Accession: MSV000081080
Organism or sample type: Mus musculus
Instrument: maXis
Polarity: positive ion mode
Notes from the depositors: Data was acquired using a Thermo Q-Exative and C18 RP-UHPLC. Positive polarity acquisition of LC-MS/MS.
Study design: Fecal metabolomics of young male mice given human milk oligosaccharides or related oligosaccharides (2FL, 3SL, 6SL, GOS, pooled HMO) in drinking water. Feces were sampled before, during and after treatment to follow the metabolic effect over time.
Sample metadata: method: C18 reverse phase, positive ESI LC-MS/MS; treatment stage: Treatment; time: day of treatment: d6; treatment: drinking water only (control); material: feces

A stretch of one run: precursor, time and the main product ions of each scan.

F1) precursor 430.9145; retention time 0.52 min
95.0502 / 17
116.0700 / 21
120.0773 / 28
129.0639 / 18
149.0316 / 26
153.0421 / 21
166.0865 / 24
176.0712 / 16
206.0923 / 15
211.0616 / 22
246.0333 / 16
260.1434 / 20
265.0800 / 100
312.0646 / 16

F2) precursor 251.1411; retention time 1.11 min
101.1094 / 5
144.0836 / 5
166.1283 / 5
167.0708 / 8
168.0827 / 7
180.9207 / 6
192.9463 / 5
198.9301 / 37
203.9767 / 5
205.1297 / 7
216.9401 / 45
217.9383 / 5
234.9507 / 100
235.9519 / 15

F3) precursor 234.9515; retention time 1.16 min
117.0035 / 20
118.9208 / 14
124.9892 / 17
130.0640 / 13
147.0461 / 19
158.0367 / 13
168.9257 / 13
193.1121 / 15
198.9285 / 33
200.9305 / 13
201.9235 / 17
202.0790 / 21
216.9412 / 31
234.9521 / 100

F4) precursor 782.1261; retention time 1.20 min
144.0807 / 100
145.0849 / 11
161.1086 / 24
162.1123 / 6
622.0272 / 40
623.0334 / 4

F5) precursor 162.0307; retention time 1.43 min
88.9529 / 11
89.0387 / 23
110.0106 / 11
116.0479 / 100
117.0553 / 18
127.0145 / 22
131.0384 / 11
132.0484 / 19
133.9806 / 11
134.0574 / 20
142.9831 / 13
143.0387 / 35
144.0448 / 36
146.0599 / 25

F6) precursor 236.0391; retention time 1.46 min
116.0502 / 22
134.0595 / 19
144.0440 / 48
162.0546 / 100
163.0593 / 30
164.0701 / 18
173.9852 / 23
190.0159 / 27
200.0051 / 20
202.0193 / 32
205.0142 / 17
216.9370 / 29
218.0117 / 31
220.0333 / 24

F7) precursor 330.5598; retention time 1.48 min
144.0441 / 8
162.0551 / 100
163.0577 / 13
200.0024 / 20
202.0188 / 13
208.0607 / 19
218.0138 / 14
220.0281 / 18
236.0237 / 16
238.0376 / 16
246.0073 / 21
254.0342 / 12
264.0179 / 33
282.0280 / 29

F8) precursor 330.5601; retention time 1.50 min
162.0552 / 100
163.0582 / 15
184.0083 / 7
202.0181 / 20
208.0611 / 18
218.0135 / 9
220.0282 / 10
236.0246 / 7
238.0377 / 14
246.0073 / 20
254.0321 / 14
264.0176 / 27
282.0292 / 28
300.0384 / 12

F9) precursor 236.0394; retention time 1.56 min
116.0490 / 20
134.0592 / 16
144.0439 / 28
162.0551 / 100
163.0582 / 11
172.0071 / 7
184.0067 / 13
190.0172 / 7
200.0013 / 12
202.0188 / 10
210.0446 / 11
218.0091 / 16
220.0269 / 16
224.0240 / 9

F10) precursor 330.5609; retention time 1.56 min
144.0441 / 10
162.0551 / 100
163.0574 / 13
202.0166 / 14
206.0123 / 7
208.0591 / 12
220.0279 / 11
236.0238 / 7
238.0386 / 14
246.0080 / 16
254.0335 / 8
256.0481 / 6
264.0179 / 25
282.0289 / 30

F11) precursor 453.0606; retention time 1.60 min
162.0564 / 46
202.0194 / 25
208.0610 / 11
220.0295 / 15
238.0366 / 23
246.0067 / 52
254.0392 / 13
256.0451 / 16
264.0166 / 100
273.0204 / 18
282.0284 / 98
283.0309 / 16
300.0401 / 12
453.0593 / 18

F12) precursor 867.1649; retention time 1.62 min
282.0282 / 6
453.0604 / 100
454.0634 / 22
455.0635 / 5
471.0708 / 32
472.0725 / 8

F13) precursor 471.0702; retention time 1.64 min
162.0548 / 35
179.9767 / 12
230.0418 / 20
262.0146 / 100
263.0177 / 17
264.0168 / 37
265.1046 / 16
282.0300 / 18
351.0428 / 13
381.0479 / 14
395.0304 / 16
397.0450 / 36
399.0637 / 21
423.0261 / 13

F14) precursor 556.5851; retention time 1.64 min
162.0556 / 100
163.0558 / 25
190.0523 / 38
246.0040 / 18
255.0111 / 18
264.0155 / 44
273.0222 / 90
282.0269 / 56
283.0356 / 23
359.0421 / 25
453.0607 / 18
454.0642 / 25
491.0096 / 18
509.0130 / 42

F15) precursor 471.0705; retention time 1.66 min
162.0538 / 26
188.0715 / 29
238.0333 / 17
246.0057 / 22
262.0137 / 100
263.0158 / 14
264.0196 / 47
282.0303 / 28
300.0352 / 16
379.0322 / 18
397.0480 / 30
398.0557 / 14
423.0258 / 29
424.0178 / 17

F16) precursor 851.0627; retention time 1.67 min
230.0424 / 100
231.0469 / 10
437.0836 / 9
439.0705 / 14
644.0124 / 11

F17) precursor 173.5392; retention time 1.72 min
116.0494 / 84
117.0579 / 64
119.0185 / 50
128.0213 / 58
133.0504 / 52
134.0591 / 40
138.9575 / 51
144.0440 / 88
148.0386 / 94
149.0418 / 42
156.9641 / 100
160.0393 / 47
161.0463 / 66
162.0534 / 90

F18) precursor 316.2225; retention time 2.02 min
132.0436 / 16
140.0834 / 9
150.0569 / 8
151.0596 / 12
176.0681 / 10
187.0888 / 12
231.0780 / 34
233.1410 / 13
242.0883 / 11
257.0994 / 17
259.1199 / 34
277.1296 / 100
284.1163 / 21
302.1247 / 29

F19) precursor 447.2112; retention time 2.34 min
84.0500 / 14
117.0321 / 36
137.0593 / 19
145.0277 / 27
149.0579 / 18
150.0710 / 14
162.0630 / 16
169.0958 / 16
175.0393 / 25
177.0549 / 100
178.0596 / 15
183.0743 / 20
311.0905 / 29
359.1120 / 16

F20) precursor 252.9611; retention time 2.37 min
75.9341 / 6
82.0661 / 7
96.0821 / 7
123.9983 / 7
167.9147 / 9
172.9147 / 6
198.9308 / 50
216.9416 / 29
217.0002 / 7
217.9237 / 7
234.9517 / 100
236.9466 / 21
238.1797 / 7
252.9619 / 22

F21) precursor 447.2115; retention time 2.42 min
117.0322 / 11
119.0479 / 12
145.0292 / 20
146.0350 / 13
161.0231 / 13
177.0549 / 100
178.0550 / 17
181.0956 / 14
184.0159 / 14
197.1280 / 12
234.0316 / 11
277.1795 / 11
311.0896 / 21
321.9832 / 11

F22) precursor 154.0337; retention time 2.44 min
90.0475 / 4
91.0558 / 4
103.0557 / 4
105.0348 / 4
117.0563 / 13
120.0247 / 5
128.0483 / 100
129.0511 / 7
132.0439 / 11
138.0362 / 4
145.0527 / 5
146.0598 / 37
147.0628 / 6

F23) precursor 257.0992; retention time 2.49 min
98.9751 / 19
110.9760 / 19
112.0952 / 15
119.0162 / 21
146.0598 / 100
199.0710 / 15
201.9264 / 20
202.0172 / 29
219.0637 / 16
220.0269 / 34
230.0100 / 15
232.9653 / 17
234.9544 / 16
248.0230 / 16

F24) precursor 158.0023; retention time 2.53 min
102.0449 / 23
104.0522 / 16
116.0517 / 13
117.0575 / 16
128.0483 / 100
129.0560 / 54
130.0641 / 16
132.0441 / 40
133.0535 / 45
142.9892 / 15
144.0432 / 17
145.0486 / 30
146.0609 / 72
156.0421 / 18

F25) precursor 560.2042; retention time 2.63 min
201.0550 / 44
256.0607 / 44
291.0609 / 13
292.0766 / 9
296.1037 / 10
298.1110 / 22
315.1356 / 18
323.0909 / 82
324.0892 / 10
394.1613 / 13
422.1597 / 85
423.1598 / 15
439.1850 / 100
440.1943 / 39

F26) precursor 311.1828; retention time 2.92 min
130.0640 / 24
137.0592 / 25
156.0753 / 15
163.0840 / 17
179.0324 / 17
193.0828 / 16
200.0290 / 18
233.0699 / 17
263.1577 / 19
267.0881 / 18
285.1022 / 21
293.1748 / 20
294.9157 / 21
311.1824 / 100

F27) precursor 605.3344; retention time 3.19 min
116.0714 / 31
130.0842 / 46
147.0762 / 57
187.1423 / 71
215.1386 / 43
229.1568 / 32
235.1081 / 39
236.1136 / 100
244.1299 / 61
295.1667 / 34
349.1982 / 67
351.0853 / 34
392.1984 / 35
425.2375 / 33

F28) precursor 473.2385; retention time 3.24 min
115.0857 / 26
116.0694 / 22
149.0620 / 23
206.1181 / 26
297.1127 / 26
299.1314 / 20
305.1198 / 21
306.1020 / 24
307.2019 / 22
385.0305 / 20
410.2059 / 31
414.1993 / 24
471.2144 / 33
473.2361 / 100

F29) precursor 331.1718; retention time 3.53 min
121.0657 / 5
175.1102 / 5
188.0738 / 4
201.0486 / 4
219.0797 / 4
223.0636 / 5
247.0734 / 8
248.0787 / 7
259.1514 / 100
260.1565 / 13
331.1713 / 69

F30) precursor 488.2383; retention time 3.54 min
108.0441 / 17
110.0682 / 15
115.0889 / 10
116.0684 / 14
122.0591 / 22
126.0526 / 18
137.0615 / 16
138.0555 / 28
166.0494 / 100
167.0550 / 16
170.1171 / 13
251.1416 / 11
295.1654 / 15
488.2379 / 29

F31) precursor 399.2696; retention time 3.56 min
122.0732 / 5
163.0395 / 5
184.1113 / 5
223.1034 / 5
232.0684 / 5
278.1244 / 5
309.0805 / 4
325.0732 / 7
343.0869 / 6
355.0879 / 8
373.0932 / 8
374.1102 / 5
397.2552 / 19
399.2711 / 100

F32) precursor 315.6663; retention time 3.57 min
105.0685 / 25
107.0481 / 81
108.0503 / 13
133.0646 / 100
145.0654 / 58
159.0784 / 23
161.0591 / 47
169.0684 / 12
179.0705 / 30
205.0894 / 18
239.1087 / 15
245.0688 / 21
263.1057 / 27
281.1178 / 14

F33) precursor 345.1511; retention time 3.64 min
94.0604 / 17
146.0561 / 17
170.0522 / 17
179.0405 / 17
201.0909 / 17
215.0711 / 20
215.1230 / 19
235.0879 / 20
255.1377 / 17
273.1306 / 100
279.0586 / 18
287.1482 / 18
343.1612 / 24
345.1509 / 68

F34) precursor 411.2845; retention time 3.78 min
116.0715 / 53
120.0788 / 51
121.0648 / 59
147.0447 / 69
175.0773 / 57
177.0525 / 100
220.1322 / 70
237.1601 / 57
250.1457 / 86
267.1720 / 56
369.0646 / 57
370.0668 / 51
393.2272 / 89
409.2168 / 74

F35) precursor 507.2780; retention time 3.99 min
116.0684 / 6
120.0795 / 5
149.0927 / 5
177.0593 / 6
228.1005 / 5
251.1409 / 6
267.1675 / 6
317.1740 / 6
377.2099 / 6
435.2564 / 100
436.2579 / 17
481.2511 / 5
505.3170 / 7
507.2753 / 85

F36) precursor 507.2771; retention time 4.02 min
110.0725 / 25
116.0694 / 22
119.0466 / 22
163.0756 / 22
179.1251 / 22
183.1200 / 25
187.1422 / 22
197.1290 / 24
214.1648 / 25
264.1407 / 29
435.2556 / 99
436.2586 / 23
505.2619 / 22
507.2787 / 100

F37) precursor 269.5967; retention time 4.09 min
117.0320 / 29
145.0279 / 53
149.0617 / 24
175.0126 / 23
177.0552 / 100
198.9899 / 21
200.9899 / 22
218.9947 / 46
228.0314 / 27
235.0179 / 33
237.0074 / 44
241.0378 / 21
253.0279 / 30
255.0153 / 32

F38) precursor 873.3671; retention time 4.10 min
177.0548 / 7
265.1557 / 7
433.1728 / 73
434.1737 / 20
463.1827 / 100
464.1860 / 37
465.1881 / 8

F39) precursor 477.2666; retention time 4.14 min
145.1032 / 4
229.0765 / 5
247.0845 / 4
333.1741 / 6
369.1901 / 4
370.1927 / 4
405.2469 / 93
406.2488 / 26
407.2537 / 6
475.2778 / 4
477.2665 / 100

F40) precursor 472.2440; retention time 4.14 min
180.1018 / 100
181.1036 / 15
211.0645 / 11
229.0767 / 24
247.0838 / 17
303.1724 / 13
333.1709 / 15
345.1431 / 20
347.1573 / 25
351.1838 / 33
369.1934 / 21
387.2039 / 10
433.1597 / 10
451.1649 / 12

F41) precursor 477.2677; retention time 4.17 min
120.0800 / 3
137.0597 / 4
255.0926 / 4
334.1777 / 4
351.1828 / 6
352.1905 / 5
369.1931 / 5
405.2451 / 85
406.2489 / 18
407.2519 / 4
419.2622 / 4
451.1678 / 4
477.2670 / 100

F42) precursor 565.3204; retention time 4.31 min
100.0778 / 4
241.1522 / 5
259.1069 / 4
259.1642 / 10
260.1110 / 5
295.1166 / 4
311.1752 / 5
372.2510 / 5
429.2274 / 5
493.2979 / 49
494.2973 / 16
549.3401 / 5
563.3545 / 17
565.3187 / 100

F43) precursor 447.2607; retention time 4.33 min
109.0993 / 5
140.1058 / 4
253.1905 / 5
375.2344 / 100
376.2384 / 18
445.2619 / 4
447.2567 / 64

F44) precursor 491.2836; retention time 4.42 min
351.1826 / 7
369.1956 / 4
419.2612 / 85
420.2643 / 17
489.3074 / 5
491.2819 / 100

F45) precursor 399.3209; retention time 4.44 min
107.0485 / 44
120.0790 / 41
145.1034 / 53
147.1154 / 38
173.0938 / 39
206.1151 / 49
257.1923 / 49
331.2081 / 40
346.2728 / 60
363.2997 / 67
364.2838 / 90
381.3123 / 92
397.2189 / 85
397.2545 / 100

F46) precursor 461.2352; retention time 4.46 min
121.0846 / 6
137.0551 / 8
145.0288 / 8
180.1021 / 6
256.1091 / 7
303.1852 / 10
331.1701 / 7
331.2093 / 25
389.2136 / 93
390.2175 / 38
391.2228 / 7
403.2291 / 15
459.2815 / 23
461.2345 / 100

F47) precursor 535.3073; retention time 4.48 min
120.0799 / 5
128.0693 / 5
145.0992 / 3
148.0031 / 4
180.1005 / 3
429.2304 / 5
463.2869 / 69
464.2878 / 16
484.2486 / 3
533.3464 / 11
533.3763 / 9
535.3087 / 100

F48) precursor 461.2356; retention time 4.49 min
121.1037 / 10
152.0613 / 15
213.0733 / 10
235.1015 / 12
267.1708 / 11
328.0999 / 18
331.2114 / 24
349.1723 / 14
389.2143 / 100
390.2193 / 27
403.2264 / 15
459.1623 / 11
459.2788 / 20
461.2341 / 95

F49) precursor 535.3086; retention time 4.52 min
142.9397 / 5
144.9333 / 4
147.0446 / 3
151.1077 / 3
236.1563 / 3
412.2517 / 3
463.2879 / 50
464.2891 / 12
465.2872 / 3
477.3070 / 3
532.2000 / 5
533.3400 / 10
533.3744 / 10
535.3085 / 100

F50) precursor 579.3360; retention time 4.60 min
163.1175 / 7
180.1020 / 7
237.1613 / 7
256.0584 / 7
353.1099 / 7
355.2640 / 24
356.2616 / 6
413.2668 / 6
462.2072 / 6
462.2628 / 7
507.3136 / 32
508.3188 / 6
577.3334 / 11
579.3367 / 100

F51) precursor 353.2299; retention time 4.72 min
107.0875 / 18
119.0833 / 32
129.0683 / 16
133.1008 / 19
145.1033 / 20
147.1176 / 23
157.0984 / 16
159.1147 / 15
161.1313 / 19
173.1327 / 15
180.1030 / 23
187.1485 / 14
237.0250 / 15
353.2285 / 100

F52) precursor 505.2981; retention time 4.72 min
355.2655 / 4
433.2775 / 93
434.2800 / 16
435.2822 / 4
505.2982 / 100

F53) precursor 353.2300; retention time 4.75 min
105.0673 / 21
107.0848 / 15
121.0635 / 13
131.0838 / 15
135.1120 / 15
145.1011 / 36
157.1006 / 17
161.1336 / 23
180.0989 / 15
185.1292 / 16
193.0552 / 15
251.0913 / 15
351.2118 / 21
353.2291 / 100

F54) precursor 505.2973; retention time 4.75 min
147.1201 / 3
201.0921 / 3
355.2587 / 3
375.2341 / 3
433.2769 / 78
434.2774 / 13
435.2793 / 4
447.2928 / 7
448.2974 / 3
489.3690 / 4
503.2883 / 3
503.3280 / 4
505.2981 / 100

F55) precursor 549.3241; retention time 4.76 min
180.1020 / 3
187.1420 / 2
477.3026 / 55
478.3060 / 20
479.3093 / 4
517.1787 / 2
546.3467 / 2
547.3583 / 18
549.3246 / 100

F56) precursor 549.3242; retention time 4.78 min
177.0523 / 3
184.0786 / 2
477.3032 / 54
478.3055 / 9
529.3463 / 3
547.3592 / 10
549.3237 / 100

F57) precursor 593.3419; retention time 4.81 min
343.1634 / 18
344.1726 / 31
345.1767 / 23
466.2308 / 9
467.2312 / 5
468.2503 / 7
469.2526 / 10
470.2642 / 21
471.2670 / 10
521.3293 / 33
522.3297 / 14
523.3375 / 5
591.3286 / 4
593.3479 / 100

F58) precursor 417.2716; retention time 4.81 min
132.0094 / 28
133.1014 / 24
137.0546 / 19
145.1056 / 24
159.1177 / 20
230.1209 / 23
302.1427 / 20
340.1636 / 18
371.2110 / 19
379.2997 / 24
384.0866 / 21
389.2238 / 20
397.3055 / 19
417.2695 / 100

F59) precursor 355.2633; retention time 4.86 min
105.0698 / 30
107.0854 / 35
119.0856 / 30
133.0991 / 47
135.1153 / 29
145.1011 / 50
147.1181 / 40
159.1171 / 100
161.1336 / 40
173.1327 / 49
185.1320 / 34
199.1470 / 59
213.1647 / 48
355.2606 / 72

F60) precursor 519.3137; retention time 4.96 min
215.1178 / 4
447.2936 / 67
448.2959 / 21
449.2987 / 4
519.3141 / 100

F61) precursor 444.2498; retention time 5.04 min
122.0598 / 15
124.0748 / 20
138.0908 / 100
139.0946 / 9
140.1076 / 35
185.1301 / 8
207.1489 / 26
208.1517 / 9
251.1756 / 49
252.1818 / 10
253.1931 / 9
279.1661 / 8
318.1364 / 7
444.2462 / 8

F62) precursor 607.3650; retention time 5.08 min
116.0677 / 2
159.1144 / 2
177.0589 / 2
191.1408 / 3
289.1555 / 3
335.1856 / 3
385.2162 / 6
413.2736 / 3
535.3431 / 32
536.3464 / 12
537.3397 / 4
537.3726 / 3
605.3302 / 4
607.3647 / 100

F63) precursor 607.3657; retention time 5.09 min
150.0934 / 3
166.0853 / 2
168.1040 / 3
271.1440 / 3
289.1563 / 4
413.2685 / 3
443.2628 / 3
477.3073 / 3
487.2789 / 2
535.3454 / 31
536.3469 / 11
549.3611 / 2
605.2894 / 3
607.3662 / 100

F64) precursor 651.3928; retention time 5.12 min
165.0897 / 3
206.0804 / 3
346.2700 / 3
470.2643 / 3
487.2732 / 5
488.2684 / 4
518.2136 / 3
567.2318 / 5
568.2385 / 3
579.3715 / 26
580.3702 / 7
581.3793 / 3
649.3881 / 3
651.3910 / 100

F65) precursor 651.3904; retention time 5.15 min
177.0546 / 4
243.1338 / 3
317.1774 / 3
337.2339 / 11
411.1757 / 3
465.2383 / 3
469.2657 / 3
487.2686 / 7
511.2007 / 4
567.2305 / 11
579.3721 / 15
580.3767 / 6
585.2406 / 7
651.3920 / 100

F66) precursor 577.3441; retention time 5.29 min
142.9379 / 4
176.1072 / 11
263.1369 / 5
289.1920 / 10
317.1867 / 8
323.1730 / 5
505.3340 / 100
506.3365 / 24
507.3446 / 6

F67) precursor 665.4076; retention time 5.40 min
129.1004 / 2
180.0990 / 2
229.0705 / 2
367.2496 / 3
471.2730 / 5
489.2949 / 3
570.2427 / 3
593.3851 / 21
594.3920 / 11
595.3954 / 2
607.3842 / 3
622.0260 / 3
663.4373 / 2
665.4077 / 100

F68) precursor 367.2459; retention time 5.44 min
133.0992 / 8
135.1158 / 7
140.1089 / 5
150.1001 / 5
175.1464 / 5
187.1584 / 5
193.9528 / 5
199.1516 / 6
209.1193 / 7
224.1270 / 5
330.2820 / 5
351.3452 / 5
365.2280 / 8
367.2445 / 100

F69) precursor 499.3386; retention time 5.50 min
123.1145 / 5
149.0971 / 4
187.0380 / 4
209.1104 / 5
225.1093 / 4
333.2419 / 5
335.1882 / 5
351.2522 / 12
397.2602 / 4
435.2823 / 4
483.3272 / 4
497.2256 / 5
497.3207 / 18
499.3371 / 100

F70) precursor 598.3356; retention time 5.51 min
146.0595 / 16
162.0550 / 100
163.0583 / 10
180.1014 / 10
190.0504 / 34
191.0519 / 6
208.0610 / 40
209.0635 / 7

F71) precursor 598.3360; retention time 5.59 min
162.0548 / 100
163.0587 / 8
180.1020 / 5
190.0499 / 40
195.1400 / 4
208.0611 / 45
209.0647 / 5
228.0981 / 6
337.2538 / 4
353.1964 / 8
355.2639 / 14
356.2619 / 4
369.2782 / 5
373.2742 / 7

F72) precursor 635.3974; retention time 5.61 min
246.0376 / 9
247.0417 / 2
325.2342 / 6
333.2009 / 1
335.2163 / 2
337.2343 / 14
353.2033 / 2
371.2159 / 2
413.2683 / 1
563.3765 / 27
563.4492 / 1
564.3820 / 6
565.3810 / 3
635.3977 / 100

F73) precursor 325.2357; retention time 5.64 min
107.0878 / 21
119.0834 / 22
121.0995 / 18
155.0773 / 21
174.0908 / 50
181.0760 / 19
191.0609 / 18
203.1086 / 72
219.9982 / 20
231.0906 / 18
232.1397 / 22
237.9998 / 22
249.1002 / 17
325.2346 / 100

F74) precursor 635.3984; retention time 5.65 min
563.3770 / 26
564.3812 / 8
565.3822 / 1
635.3989 / 100

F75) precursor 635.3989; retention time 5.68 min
563.3770 / 27
564.3802 / 9
565.3815 / 2
635.3994 / 100

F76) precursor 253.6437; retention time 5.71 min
105.0699 / 45
107.0832 / 46
110.9753 / 55
131.0857 / 43
145.1024 / 45
147.1158 / 60
176.0803 / 63
178.1025 / 82
193.1234 / 46
206.1139 / 62
211.1391 / 45
215.0594 / 46
215.1192 / 66
224.1255 / 100

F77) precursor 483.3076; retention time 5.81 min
137.0267 / 5
189.1269 / 8
203.0498 / 7
209.1155 / 12
228.0475 / 5
333.2361 / 6
335.1888 / 14
353.1982 / 11
422.2700 / 6
435.2498 / 7
465.2948 / 6
467.3062 / 5
481.2876 / 12
483.3076 / 100

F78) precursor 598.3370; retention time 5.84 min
162.0552 / 100
163.0588 / 11
190.0499 / 49
191.0527 / 7
208.0609 / 68
209.0635 / 9
245.1555 / 5
355.2625 / 40
356.2657 / 13

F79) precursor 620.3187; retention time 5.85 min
230.0426 / 100
231.0447 / 9
413.2659 / 28
414.2688 / 9
415.9703 / 6
477.9913 / 8
540.0045 / 17
558.0168 / 7
620.3182 / 56

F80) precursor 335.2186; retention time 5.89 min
105.0675 / 15
107.0904 / 11
137.0616 / 12
143.0845 / 15
147.1170 / 11
201.1193 / 11
203.1118 / 13
208.1403 / 17
218.1292 / 12
225.1163 / 12
247.0888 / 11
282.0261 / 11
333.2019 / 14
335.2172 / 100

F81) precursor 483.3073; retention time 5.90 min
105.0716 / 8
119.0849 / 9
123.1175 / 7
229.0719 / 6
264.0182 / 10
282.0337 / 11
317.1834 / 9
333.2412 / 9
335.1869 / 10
355.2609 / 6
445.2961 / 7
465.2903 / 7
481.2888 / 6
483.3070 / 100

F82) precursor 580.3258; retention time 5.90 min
95.0843 / 8
128.0492 / 8
146.0594 / 100
147.0642 / 11
162.0547 / 26
163.0630 / 5
174.0551 / 40
175.0581 / 6
190.0512 / 9
192.0662 / 45
208.0593 / 16
337.2487 / 6
355.2619 / 21
356.2659 / 10

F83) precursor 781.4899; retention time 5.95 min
177.0512 / 4
227.1761 / 4
303.1392 / 3
319.0105 / 3
335.2193 / 3
351.2506 / 3
373.2694 / 4
437.1911 / 4
571.2176 / 3
620.2376 / 4
666.3553 / 3
709.4716 / 11
710.4703 / 5
781.4901 / 100

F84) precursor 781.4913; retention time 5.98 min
85.0500 / 3
161.0964 / 3
203.1459 / 3
276.2065 / 4
293.2461 / 3
305.2237 / 3
335.2116 / 3
362.2717 / 3
437.1964 / 10
443.2087 / 2
524.1152 / 3
709.4666 / 6
751.3619 / 2
781.4928 / 100

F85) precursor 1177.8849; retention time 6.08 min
339.2688 / 5
357.2790 / 100
358.2824 / 24
375.2895 / 16
376.2924 / 7
785.5916 / 9
786.5979 / 5

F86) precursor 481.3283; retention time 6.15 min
149.0946 / 4
191.1045 / 5
271.1718 / 3
306.2753 / 8
307.2783 / 4
341.2056 / 5
395.2243 / 3
397.2687 / 10
413.2284 / 3
431.2409 / 4
435.2448 / 5
437.2631 / 15
438.2615 / 3
481.3285 / 100

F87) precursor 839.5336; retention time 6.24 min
130.0527 / 3
155.0108 / 3
203.1485 / 4
301.2176 / 3
357.2794 / 7
411.1942 / 4
415.3197 / 3
443.2815 / 5
444.2162 / 3
444.2762 / 4
503.3800 / 4
644.0101 / 4
767.4990 / 5
839.5328 / 100

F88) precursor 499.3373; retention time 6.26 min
107.0842 / 5
135.1181 / 5
177.0564 / 5
231.1362 / 5
236.1683 / 4
431.2452 / 4
433.3095 / 4
461.7925 / 5
479.2826 / 4
482.3149 / 4
496.3260 / 4
497.3177 / 24
497.8009 / 10
499.3401 / 100

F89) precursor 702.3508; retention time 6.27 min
116.0692 / 15
184.0460 / 13
293.2168 / 13
293.2479 / 12
335.1287 / 17
335.1920 / 11
353.2629 / 12
357.2788 / 13
415.2657 / 11
498.1648 / 12
638.3293 / 13
644.0099 / 14
699.4930 / 12
702.3543 / 100

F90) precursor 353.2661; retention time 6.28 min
93.0710 / 10
95.0838 / 19
105.0693 / 10
109.1024 / 10
119.0835 / 16
121.0984 / 10
133.1085 / 9
147.1169 / 18
176.1133 / 8
206.0575 / 9
230.1399 / 9
247.0507 / 7
351.2534 / 18
353.2654 / 100

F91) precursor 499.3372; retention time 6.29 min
146.0590 / 12
161.1323 / 14
211.1495 / 11
221.1579 / 10
259.2046 / 14
275.2003 / 13
397.2728 / 10
431.2510 / 18
433.2768 / 9
480.2926 / 10
485.3577 / 16
497.3134 / 70
497.8056 / 23
499.3392 / 100
